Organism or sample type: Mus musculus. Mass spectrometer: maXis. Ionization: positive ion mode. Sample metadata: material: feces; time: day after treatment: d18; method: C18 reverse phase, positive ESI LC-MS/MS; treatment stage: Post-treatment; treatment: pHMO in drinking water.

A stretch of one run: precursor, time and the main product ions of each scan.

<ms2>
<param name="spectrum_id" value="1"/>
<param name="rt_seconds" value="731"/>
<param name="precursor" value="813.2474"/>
<mz>813.248 764.545 764.887 764.210 765.556 765.230 271.100 810.757 269.084 612.425 808.596 547.374 787.324 710.880 727.390 357.244 755.002 793.203 380.769 769.145 409.271 613.339 662.465 765.084 799.543 808.652 440.200 744.046</mz>
<int>100 55 47 45 14 10 9 9 9 8 8 8 7 7 7 7 7 7 7 7 7 7 7 7 7 7 7 7</int>
</ms2>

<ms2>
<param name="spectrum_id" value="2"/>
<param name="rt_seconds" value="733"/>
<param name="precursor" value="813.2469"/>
<mz>813.247 764.881 764.546 765.228 764.211 765.546 511.359 811.607 634.928 729.010 511.832 686.472 701.882 373.250 427.158 563.388 598.424 764.782 158.966 712.428 764.284 765.902 482.976 391.260 441.247 312.953 569.368 158.125</mz>
<int>100 48 44 36 27 17 15 10 10 10 9 9 9 9 9 9 9 9 8 8 8 8 8 8 8 7 7 7</int>
</ms2>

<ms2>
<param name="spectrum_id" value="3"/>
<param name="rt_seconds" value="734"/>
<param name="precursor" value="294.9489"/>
<mz>115.968 117.963 119.960 133.976 158.972 211.956 133.080 90.980 158.025 146.111 200.977 247.969 156.997 98.961 253.244 254.289 191.003 197.184 116.973 158.941 227.037 254.301 135.976 159.007 118.960 209.127 221.115 142.080</mz>
<int>100 46 19 16 16 15 10 10 10 10 9 9 9 9 9 8 8 8 8 8 8 8 7 7 7 7 7 7</int>
</ms2>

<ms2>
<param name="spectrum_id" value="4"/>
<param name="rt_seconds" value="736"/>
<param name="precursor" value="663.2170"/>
<mz>663.215 409.776 519.346 158.969 221.009 158.098 115.101 350.238 433.287 593.403 460.307 638.536 526.861 470.333 403.258 661.475 351.232 97.117 475.817 351.765 540.369 442.811 502.682 596.239 599.428</mz>
<int>100 9 9 7 7 7 6 6 6 6 6 6 6 6 6 6 5 5 5 5 5 5 5 5 5</int>
</ms2>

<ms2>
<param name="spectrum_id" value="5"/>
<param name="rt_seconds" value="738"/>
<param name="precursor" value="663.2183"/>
<mz>663.219 410.270 193.011 554.392 551.392 158.108 447.310 158.970 221.008 266.197 287.178 619.268 255.073 438.303 546.707 633.143 605.318 107.972 165.098 380.267 487.348 547.383 189.055 336.232 644.867 345.224 661.468 175.142</mz>
<int>100 9 8 8 8 7 7 7 7 6 6 6 6 6 6 6 6 6 6 6 6 6 6 6 6 6 6 6</int>
</ms2>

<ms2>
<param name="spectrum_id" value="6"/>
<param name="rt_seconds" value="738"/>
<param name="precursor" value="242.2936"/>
<mz>142.165 242.292 186.228 143.170 184.209 86.033 160.099 101.115 107.066 100.114 187.237 118.068 157.070 200.206 128.142 130.168 211.890 220.894 202.955 126.976 129.057</mz>
<int>100 36 17 13 13 13 12 12 11 10 10 9 9 9 8 8 8 7 6 6 6</int>
</ms2>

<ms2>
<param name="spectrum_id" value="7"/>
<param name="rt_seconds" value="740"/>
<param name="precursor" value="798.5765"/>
<mz>798.571 745.205 547.382 344.263 447.320 722.017 525.311 364.257 460.305 519.366 674.759 99.080 117.094 795.476 467.855 768.547 179.122 429.296 219.175 344.219 332.999 742.527 518.362 351.255 410.300 573.405 255.172 431.287</mz>
<int>100 12 11 10 10 10 9 8 8 8 8 8 8 8 8 8 7 7 7 7 7 7 7 7 7 7 7 7</int>
</ms2>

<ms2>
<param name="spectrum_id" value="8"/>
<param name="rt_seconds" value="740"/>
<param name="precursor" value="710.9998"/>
<mz>710.995 427.218 656.954 372.253 467.842 511.358 576.403 706.120 503.008 215.803 673.975 425.282 451.311 335.030 613.432 613.913 706.776 526.155 416.293 604.751 374.321 421.942 446.291 687.132 699.022 469.310 521.355 670.974</mz>
<int>100 38 35 34 29 29 29 27 27 27 26 25 25 25 25 25 25 24 24 24 22 22 22 22 22 22 22 22</int>
</ms2>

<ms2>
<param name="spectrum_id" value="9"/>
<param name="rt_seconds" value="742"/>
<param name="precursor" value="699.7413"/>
<mz>699.739 117.091 563.386 594.736 605.430 158.971 613.445 278.210 696.780 337.221 697.158 663.190 469.322 425.523 151.094 417.332 446.320 562.386 496.333 642.965 411.271 269.088 490.852 593.709 389.250 475.302 533.354 679.207</mz>
<int>100 22 21 21 20 20 20 19 19 19 19 18 18 18 17 17 17 17 17 17 16 16 16 16 16 16 16 16</int>
</ms2>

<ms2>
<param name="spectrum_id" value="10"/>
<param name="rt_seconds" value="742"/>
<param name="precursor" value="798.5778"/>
<mz>798.575 525.876 467.329 101.099 87.048 467.391 496.350 255.175 460.823 795.568 797.041 179.122 402.287 721.747 779.529 710.761 518.363 783.578 641.439 226.984 458.928 324.991 577.889 758.047 242.021 503.320 357.993 637.437</mz>
<int>100 9 9 9 8 8 8 7 7 7 7 7 7 7 7 6 6 6 6 6 6 5 5 5 5 5 5 5</int>
</ms2>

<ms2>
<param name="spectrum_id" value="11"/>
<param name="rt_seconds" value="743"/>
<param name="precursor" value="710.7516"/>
<mz>710.748 673.974 488.679 495.842 144.083 381.250 525.358 431.155 461.304 620.934 672.221 518.684 332.702 422.271 674.204 538.017 475.822 589.917 554.357 628.430 216.139 328.245 338.701 410.251 443.169 117.098 409.941 428.178</mz>
<int>100 15 11 9 9 9 9 9 8 8 8 8 8 8 8 8 8 8 8 8 7 7 7 7 7 7 7 7</int>
</ms2>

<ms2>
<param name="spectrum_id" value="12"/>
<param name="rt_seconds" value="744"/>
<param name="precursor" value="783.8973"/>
<mz>783.900 764.899 438.807 351.228 554.888 409.289 764.554 438.303 447.309 780.286 468.831 429.290 759.157 282.204 765.238 612.438 342.231 331.745 699.984 496.347 325.231 479.237 343.229 781.084 662.453 700.028 710.480 764.001</mz>
<int>100 16 14 11 10 10 9 9 9 8 8 7 7 7 7 7 7 7 7 7 7 7 6 6 6 6 6 6</int>
</ms2>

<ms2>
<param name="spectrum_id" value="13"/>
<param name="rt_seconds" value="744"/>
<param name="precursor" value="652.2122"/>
<mz>652.212 410.287 447.311 391.263 617.814 178.909 584.881 413.717 554.885 372.233 480.325 488.678 540.875 419.951 424.277 435.284 409.804 575.200 438.297 482.335 115.082 193.014 325.234 351.895 562.559 648.218</mz>
<int>100 10 9 7 7 6 6 6 6 6 6 6 6 5 5 5 5 5 5 5 5 5 5 5 5 5</int>
</ms2>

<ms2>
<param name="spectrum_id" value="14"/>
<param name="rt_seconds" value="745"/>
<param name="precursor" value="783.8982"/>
<mz>783.898 438.303 467.320 496.355 764.211 447.304 496.842 371.247 710.749 389.264 577.190 350.230 90.979 764.314 380.261 215.151 315.157 554.889 687.621 157.132 215.826 247.842 115.078 380.752 437.302 379.250 553.388 175.145</mz>
<int>100 13 9 7 7 6 5 5 5 5 5 5 4 4 4 4 4 4 4 4 4 4 4 4 4 4 4 3</int>
</ms2>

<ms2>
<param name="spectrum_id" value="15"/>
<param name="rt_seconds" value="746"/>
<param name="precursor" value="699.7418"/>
<mz>699.740 663.230 362.241 496.337 294.944 467.320 303.947 430.940 158.970 663.479 286.118 513.688 345.219 687.360 166.096 552.715 476.820 519.345 620.431 652.487 381.061 555.392 424.293 468.818 627.423 371.271 575.091 190.910</mz>
<int>100 23 18 17 17 16 14 14 13 13 12 12 12 12 11 11 11 11 11 11 11 11 10 10 10 10 10 10</int>
</ms2>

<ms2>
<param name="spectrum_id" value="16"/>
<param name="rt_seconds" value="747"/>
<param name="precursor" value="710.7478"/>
<mz>710.749 389.254 447.303 349.892 467.326 460.304 283.179 352.220 405.181 311.167 409.271 674.218 692.980 157.107 489.311 373.242 464.661 380.758 468.306 509.354 538.358 627.941 556.460 364.260 431.283 629.771 645.250 324.192</mz>
<int>100 36 35 35 32 30 28 27 27 27 27 27 27 26 26 26 25 25 24 24 24 24 24 24 24 24 24 23</int>
</ms2>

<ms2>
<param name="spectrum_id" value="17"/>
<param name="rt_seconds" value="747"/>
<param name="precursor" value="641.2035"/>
<mz>641.200 373.247 489.334 612.933 108.084 158.967 505.344 409.177 424.285 453.290 90.980 229.163 496.825 216.982 417.275 639.205 410.275 357.234 565.090 132.987 163.002 322.023 594.149 304.162 336.181 351.728 367.169 504.141</mz>
<int>100 19 19 17 17 13 13 12 12 12 12 12 12 12 12 12 11 11 11 11 11 11 11 10 10 10 10 10</int>
</ms2>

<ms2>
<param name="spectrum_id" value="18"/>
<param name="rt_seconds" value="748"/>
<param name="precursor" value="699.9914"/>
<mz>700.001 329.255 440.965 409.284 569.410 682.226 482.829 650.944 398.145 410.275 360.212 426.273 430.955 115.076 560.901 221.017 596.924 281.033 628.768 295.143 541.361 253.058 374.235 480.319</mz>
<int>100 16 13 13 12 12 12 11 11 11 11 11 10 10 10 10 10 10 10 10 10 10 10 10</int>
</ms2>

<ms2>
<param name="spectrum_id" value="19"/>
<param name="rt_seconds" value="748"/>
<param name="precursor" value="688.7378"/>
<mz>688.735 526.401 479.324 374.250 435.115 652.719 90.980 409.281 221.015 634.945 552.043 184.925 674.201 674.248 524.373 613.922 684.970 337.031 423.278 359.160 258.156 628.435 652.218 658.111 673.974 685.232 454.310 592.392</mz>
<int>100 17 17 16 16 16 15 15 15 15 15 14 14 14 14 14 14 14 14 14 13 13 13 13 13 13 13 13</int>
</ms2>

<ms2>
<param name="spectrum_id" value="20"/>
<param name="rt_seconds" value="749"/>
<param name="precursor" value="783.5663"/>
<mz>783.565 438.302 525.366 583.412 380.261 215.156 771.985 467.322 496.343 525.895 389.271 710.724 583.913 700.511 738.532 760.232 554.905 409.785 780.308 683.660 525.857 621.442 380.767 747.270 329.043 504.333 400.283</mz>
<int>100 9 7 7 6 5 4 4 4 4 4 4 4 4 3 3 3 3 3 3 3 3 3 3 3 3 3</int>
</ms2>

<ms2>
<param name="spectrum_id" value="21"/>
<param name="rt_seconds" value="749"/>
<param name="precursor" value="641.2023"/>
<mz>641.204 409.274 158.982 467.322 415.957 509.345 353.236 388.267 372.913 496.856 429.288 274.190 320.947 625.652 377.256 620.932 639.373 554.387 592.431 627.917 284.956 209.024 379.244 512.694 99.082 343.224 363.241 373.243</mz>
<int>100 25 24 24 20 19 19 19 18 18 18 18 18 17 17 17 17 17 17 17 16 16 16 16 15 15 15 15</int>
</ms2>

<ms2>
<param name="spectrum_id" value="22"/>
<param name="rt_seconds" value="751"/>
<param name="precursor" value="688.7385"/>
<mz>688.739 512.839 292.220 626.444 173.104 409.270 409.310 504.359 460.979 410.248 453.806 247.023 349.172 201.130 489.339 299.204 144.085 148.992 362.227 417.114 429.288 473.328 505.357 199.010 215.095 535.007 657.442 681.472</mz>
<int>100 12 12 11 10 10 10 10 10 10 10 10 9 9 9 9 9 9 9 8 8 8 8 8 8 8 8 8</int>
</ms2>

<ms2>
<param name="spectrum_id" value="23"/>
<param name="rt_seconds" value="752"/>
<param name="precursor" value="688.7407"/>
<mz>688.738 554.906 178.011 396.933 643.430 612.456 639.176 514.339 628.411 467.318 372.921 685.758 686.832 687.178 549.375 459.664 512.857 652.453 352.228 377.249 499.007 521.687 582.395 96.868 173.109 488.833 667.807 394.248</mz>
<int>100 14 13 12 11 11 11 11 11 11 11 10 10 10 10 10 10 10 10 10 10 10 10 9 9 9 9 9</int>
</ms2>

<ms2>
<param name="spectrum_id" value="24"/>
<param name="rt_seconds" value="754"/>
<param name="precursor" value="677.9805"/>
<mz>677.985 395.263 341.220 461.296 605.877 354.231 649.450 425.946 511.844 482.333 409.278 427.157 466.327 561.385 446.303 410.275 261.149 357.227 406.359 475.316 526.388 671.985 675.488 420.935 473.170 545.868 548.379 612.942</mz>
<int>100 48 31 25 25 24 23 23 23 22 22 22 22 22 21 21 20 20 20 20 20 20 20 19 19 19 19 19</int>
</ms2>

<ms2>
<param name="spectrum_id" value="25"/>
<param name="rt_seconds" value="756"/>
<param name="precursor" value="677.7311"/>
<mz>677.728 405.258 321.203 505.339 592.446 101.101 373.240 668.911 380.263 464.987 674.216 395.267 488.340 450.978 490.320 495.524 500.363 577.402 496.847 157.108 517.020 533.872 659.964 366.244 408.277 599.410 206.997 496.352</mz>
<int>100 21 17 17 16 15 15 15 15 15 15 14 14 14 14 14 14 14 13 13 13 13 13 13 13 13 13 13</int>
</ms2>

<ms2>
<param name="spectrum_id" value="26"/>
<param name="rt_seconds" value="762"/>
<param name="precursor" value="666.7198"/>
<mz>666.725 257.067 158.972 449.301 531.397 226.963 255.065 342.214 221.006 493.661 111.120 664.884 438.303 374.241 425.177 503.685 662.768 475.322 518.352 603.439 605.967 367.240 393.170 525.369 257.836 439.796 235.157 435.296</mz>
<int>100 20 20 19 18 17 16 16 16 16 15 15 15 14 14 14 14 14 14 14 14 13 13 13 13 13 13 13</int>
</ms2>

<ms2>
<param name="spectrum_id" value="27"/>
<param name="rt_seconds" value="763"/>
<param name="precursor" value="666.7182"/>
<mz>666.718 158.968 554.390 343.224 255.061 497.994 488.334 128.980 439.782 496.827 174.023 268.194 585.414 648.444 612.947 663.499 163.002 449.967 556.712 310.889 606.044 220.114 357.236 381.238 569.905 589.437 223.153 440.287</mz>
<int>100 29 17 16 15 15 14 13 13 13 12 12 12 12 12 12 12 12 12 11 11 11 11 11 11 11 11 11</int>
</ms2>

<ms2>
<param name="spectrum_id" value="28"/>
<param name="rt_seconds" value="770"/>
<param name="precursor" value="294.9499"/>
<mz>115.968 117.964 158.970 211.950 133.978 119.963 247.977 185.979 90.978 107.088 157.110 145.975 128.969 105.075 135.012 213.118 150.966 163.155 229.964 140.116 186.190 193.108 135.972 225.023 76.887 80.089 293.090 216.128</mz>
<int>100 87 26 23 20 14 14 14 11 10 10 9 9 8 8 8 8 8 8 8 8 7 7 7 6 6 6 6</int>
</ms2>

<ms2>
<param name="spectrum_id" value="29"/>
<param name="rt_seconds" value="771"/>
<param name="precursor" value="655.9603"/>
<mz>655.965 315.199 217.093 496.363 351.224 322.222 139.077 245.114 591.945 221.009 327.238 380.265 387.273 402.265 349.137 575.391 621.922 451.310 488.098 591.399 371.243 438.292 157.125 246.935 475.821 126.978 392.248 612.929</mz>
<int>100 23 20 20 19 19 18 18 18 17 17 17 17 17 16 16 16 16 16 16 15 15 15 15 15 14 14 14</int>
</ms2>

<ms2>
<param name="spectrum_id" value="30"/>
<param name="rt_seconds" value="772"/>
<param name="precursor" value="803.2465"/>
<mz>803.250 496.842 429.291 496.345 158.970 783.564 728.534 784.224 409.285 186.125 411.274 612.415 351.746 393.186 438.313 244.168 157.112 371.249 583.905 314.705 447.307 554.875 327.238 641.971 268.074 293.209 409.784 783.253</mz>
<int>100 13 11 10 10 10 10 10 10 9 9 9 8 8 8 8 8 8 8 8 8 8 7 7 7 7 7 7</int>
</ms2>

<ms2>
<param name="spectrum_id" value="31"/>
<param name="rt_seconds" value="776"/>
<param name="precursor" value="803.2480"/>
<mz>803.248 158.968 554.383 380.253 621.690 745.014 496.344 409.780 702.917 800.940 185.077 458.309 211.121 762.041 302.722 438.305 776.038 232.122 115.074 274.219 467.330 496.857 784.551 801.356 619.278 611.191 439.305 784.880</mz>
<int>100 14 13 12 8 8 8 8 7 7 7 7 6 6 6 6 6 6 6 6 6 6 6 6 6 6 6 6</int>
</ms2>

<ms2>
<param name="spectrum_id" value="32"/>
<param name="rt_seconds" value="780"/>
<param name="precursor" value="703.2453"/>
<mz>703.249 158.970 461.304 453.989 633.432 599.434 431.302 678.503 533.233 409.784 612.923 667.476 348.889 597.409 547.187 591.938 397.131 568.399 569.905 415.065 635.908 329.251 437.253 467.834 485.332 494.016 699.985 336.367</mz>
<int>100 38 19 18 17 16 16 16 15 15 15 15 14 14 14 14 14 14 14 13 13 13 13 13 13 13 13 13</int>
</ms2>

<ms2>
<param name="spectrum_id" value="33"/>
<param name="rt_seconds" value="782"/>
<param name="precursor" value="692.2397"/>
<mz>692.245 591.394 678.471 151.086 221.009 346.198 431.289 261.119 148.941 403.250 562.248 540.366 688.480 438.835 518.348 357.899 409.956 562.894 467.306 555.223 218.090 291.217 525.283 548.735 569.891 576.431 667.445 684.475</mz>
<int>100 58 36 33 33 32 30 30 29 29 29 29 28 28 28 27 26 26 26 26 26 25 25 25 25 25 25 25</int>
</ms2>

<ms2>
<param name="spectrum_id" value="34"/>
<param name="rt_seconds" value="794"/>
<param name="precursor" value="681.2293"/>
<mz>681.229 343.238 415.947 328.713 157.132 569.895 402.766 391.258 517.673 481.819 513.678 554.892 285.905 525.371 453.317 190.906 480.088 490.093 621.415 469.816 538.435 570.764 115.080 369.212 512.710 666.724 247.831 577.394</mz>
<int>100 14 14 12 12 12 12 12 11 11 11 11 11 11 11 10 10 10 10 10 10 10 10 10 10 10 10 10</int>
</ms2>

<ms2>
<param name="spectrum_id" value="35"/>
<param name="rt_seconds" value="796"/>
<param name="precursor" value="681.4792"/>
<mz>681.482 468.320 515.078 344.730 474.659 313.207 440.984 678.138 157.104 523.356 532.368 257.144 467.827 401.885 371.121 512.349 620.295 333.375 439.315 463.306 562.369 615.285 159.142 583.409 344.250 407.179 565.735 351.745</mz>
<int>100 32 22 18 18 17 17 17 17 17 17 17 16 16 16 16 16 16 16 16 16 16 15 15 15 15 15 15</int>
</ms2>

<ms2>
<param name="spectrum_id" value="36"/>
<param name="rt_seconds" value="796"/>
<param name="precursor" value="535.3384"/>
<mz>535.339 301.219 90.979 164.003 233.006 352.238 334.811 506.422 533.345 332.157 193.011 209.080 487.346 532.436 218.874 355.270 231.068 379.191 371.036 418.777 158.969 192.884 194.985 368.865 450.853 234.100 369.098 172.009</mz>
<int>100 17 16 15 15 14 13 13 13 12 12 12 12 12 11 11 11 11 11 11 10 10 10 10 10 10 10 10</int>
</ms2>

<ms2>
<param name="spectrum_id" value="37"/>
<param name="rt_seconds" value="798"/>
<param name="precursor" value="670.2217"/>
<mz>670.224 667.427 668.426 590.427 141.815 336.052 380.253 533.276 90.979 183.069 450.988 274.106 409.308 421.973 271.165 395.264 446.306 158.971 383.080 663.976 620.934 438.291 532.721 227.037 449.015 540.864 398.243 255.068</mz>
<int>100 37 21 15 15 14 13 13 13 12 12 12 12 12 11 11 11 11 11 11 11 11 11 10 10 10 10 10</int>
</ms2>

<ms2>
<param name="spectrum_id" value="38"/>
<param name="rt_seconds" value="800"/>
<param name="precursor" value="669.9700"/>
<mz>667.422 669.971 668.424 158.967 516.376 199.062 163.012 342.229 416.263 417.790 289.141 433.117 505.842 228.135 230.151 419.201 115.073 191.134 479.431 555.401 233.177 315.206 393.765 555.873 496.868 454.979 336.100 107.013</mz>
<int>100 95 76 70 30 29 28 28 28 27 26 26 26 26 26 26 25 25 25 25 25 25 25 25 25 24 24 23</int>
</ms2>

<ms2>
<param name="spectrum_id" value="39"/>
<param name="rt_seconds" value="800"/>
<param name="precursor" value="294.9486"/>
<mz>115.968 117.963 119.959 158.965 121.959 211.953 212.950 116.974 264.150 240.063 90.985 135.970 158.989 97.107 176.978 216.098 120.962 231.958 167.958 111.084 117.942 169.112 133.975 213.942 118.967 136.975 172.093 114.973</mz>
<int>100 66 21 15 15 15 15 14 12 12 11 11 11 10 10 10 10 10 10 9 9 9 9 9 8 8 8 8</int>
</ms2>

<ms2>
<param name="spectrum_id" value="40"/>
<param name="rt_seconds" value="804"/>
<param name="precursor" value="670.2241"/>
<mz>670.224 667.424 496.881 343.901 402.268 668.429 545.429 418.473 417.265 440.964 613.783 667.040 226.958 116.082 255.070 263.111 446.803 535.152 562.893 231.066 501.029 612.931 329.175 329.258 431.295 489.130 504.836 569.397</mz>
<int>100 34 17 16 16 14 14 14 13 13 13 13 13 13 13 13 13 13 13 12 12 12 12 12 12 12 12 12</int>
</ms2>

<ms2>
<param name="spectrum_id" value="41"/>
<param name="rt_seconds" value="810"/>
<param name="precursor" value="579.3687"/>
<mz>579.369 327.239 411.176 278.193 163.002 515.080 577.283 251.097 367.156 90.981 231.105 445.253 164.929 343.247 570.588 227.106 239.106 158.971 205.058 271.126 245.113 180.889 283.115 275.091 303.215 318.954 413.138 274.109</mz>
<int>100 28 8 8 8 8 8 8 8 7 7 7 7 7 7 7 7 7 7 7 7 7 7 6 6 6 6 6</int>
</ms2>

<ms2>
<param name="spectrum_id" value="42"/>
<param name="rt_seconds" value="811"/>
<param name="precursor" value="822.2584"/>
<mz>822.251 200.979 380.249 808.619 429.784 267.202 417.257 819.606 342.236 621.430 779.551 233.180 467.337 517.144 409.275 438.308 344.918 447.305 496.340 479.148 234.188 315.219 555.423 573.960 612.928 484.165 495.322 525.349</mz>
<int>100 27 27 26 24 22 22 21 20 20 20 19 19 19 18 18 17 17 17 16 16 16 15 15 15 14 14 14</int>
</ms2>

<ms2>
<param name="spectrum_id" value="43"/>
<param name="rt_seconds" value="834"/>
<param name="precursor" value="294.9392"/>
<mz>115.964 117.960 119.954 90.976 158.974 254.288 116.960 57.076 182.899 212.946 158.956 161.020 95.052 226.957 114.956 90.034 293.182 118.955 188.027 229.962 120.954 249.964 137.964 172.082 211.142 98.962 211.952 62.090</mz>
<int>100 35 21 20 13 11 11 10 10 9 9 8 8 8 8 8 8 7 7 7 7 7 7 7 7 6 6 6</int>
</ms2>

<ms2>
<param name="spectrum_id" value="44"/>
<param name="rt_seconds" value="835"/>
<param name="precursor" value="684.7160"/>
<mz>684.717 475.315 648.169 437.279 660.772 682.788 679.457 438.806 148.982 245.118 583.895 350.233 474.288 409.154 649.461 678.446 313.193 438.280 434.266 682.440 274.160 446.291 681.718 409.278 516.327 627.918 255.175 496.334</mz>
<int>100 29 18 18 16 16 15 14 14 14 14 13 13 13 13 13 13 13 13 13 13 13 13 12 12 12 12 12</int>
</ms2>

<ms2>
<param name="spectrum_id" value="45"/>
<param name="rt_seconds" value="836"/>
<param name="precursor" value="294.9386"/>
<mz>115.964 117.960 158.967 133.974 143.961 254.283 90.979 116.967 231.989 119.956 147.122 211.944 117.979 130.152 167.996 91.086 148.090 247.968 118.961 181.089 188.076 187.107 206.949 121.953 135.115 216.131 293.188 212.120</mz>
<int>100 71 21 15 11 11 11 10 10 9 9 9 9 8 8 8 8 8 8 7 7 7 7 7 7 7 6 6</int>
</ms2>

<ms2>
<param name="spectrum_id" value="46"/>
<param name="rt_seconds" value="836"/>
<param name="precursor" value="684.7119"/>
<mz>684.712 99.082 557.088 137.115 359.237 516.074 533.347 359.211 467.313 667.776 448.044 449.953 473.293 409.765 533.116 604.748 450.189 483.327 345.195 108.084 405.246 269.065 583.400 670.203 489.342 303.053 682.809 415.086</mz>
<int>100 20 19 18 18 18 17 17 16 16 16 16 16 16 16 15 15 15 15 14 14 14 14 14 14 14 14 13</int>
</ms2>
